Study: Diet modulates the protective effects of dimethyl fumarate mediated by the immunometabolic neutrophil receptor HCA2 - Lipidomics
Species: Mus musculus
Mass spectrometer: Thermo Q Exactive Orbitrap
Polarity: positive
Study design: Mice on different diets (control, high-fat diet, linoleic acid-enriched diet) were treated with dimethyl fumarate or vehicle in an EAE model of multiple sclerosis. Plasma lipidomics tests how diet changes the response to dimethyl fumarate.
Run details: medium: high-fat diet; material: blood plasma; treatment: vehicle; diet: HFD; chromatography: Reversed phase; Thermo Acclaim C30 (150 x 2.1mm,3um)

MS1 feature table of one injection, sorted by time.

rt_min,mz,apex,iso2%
7.50,848.5752,1.1e6,-
7.50,900.5576,1.1e6,-
7.50,1532.0636,1.1e6,-
7.50,1510.0805,1.0e6,-
7.50,693.5267,9.2e5,-
7.50,780.6125,6.9e5,-
7.50,445.3663,6.3e5,-
7.50,677.5579,5.9e5,-
7.50,905.5151,5.7e5,-
7.50,803.0354,4.6e5,-
7.50,990.1852,4.5e5,-
7.50,839.5518,4.1e5,-
7.50,743.4603,3.2e5,-
7.50,760.1994,3.2e5,-
7.50,828.6032,3.1e5,-
7.50,871.0704,2.8e5,-
7.54,1474.8389,3.9e6,34
7.54,1496.8212,2.2e6,40
7.54,1024.7057,1.9e6,-
7.54,1491.8655,1.9e6,-
7.54,800.5784,1.0e6,-
7.54,689.1477,9.6e5,-
7.54,892.5813,5.0e5,-
7.54,837.4931,4.8e5,-
7.54,738.6454,4.5e5,-
7.58,914.5078,8.4e5,-
7.58,967.6722,3.0e5,-
7.62,846.5211,7.9e6,12
7.62,721.5841,4.7e6,-
7.62,1534.0782,4.4e6,-
7.62,1558.0783,3.2e6,-
7.62,1002.6929,3.1e6,-
7.62,1608.0925,2.7e6,-
7.62,794.5096,2.3e6,-
7.62,1467.0836,2.3e6,-
7.62,880.5810,2.2e6,-
7.62,825.5853,1.6e6,-
7.62,1227.7513,1.3e6,-
7.62,1486.0814,1.0e6,-
7.62,743.5678,1.0e6,-
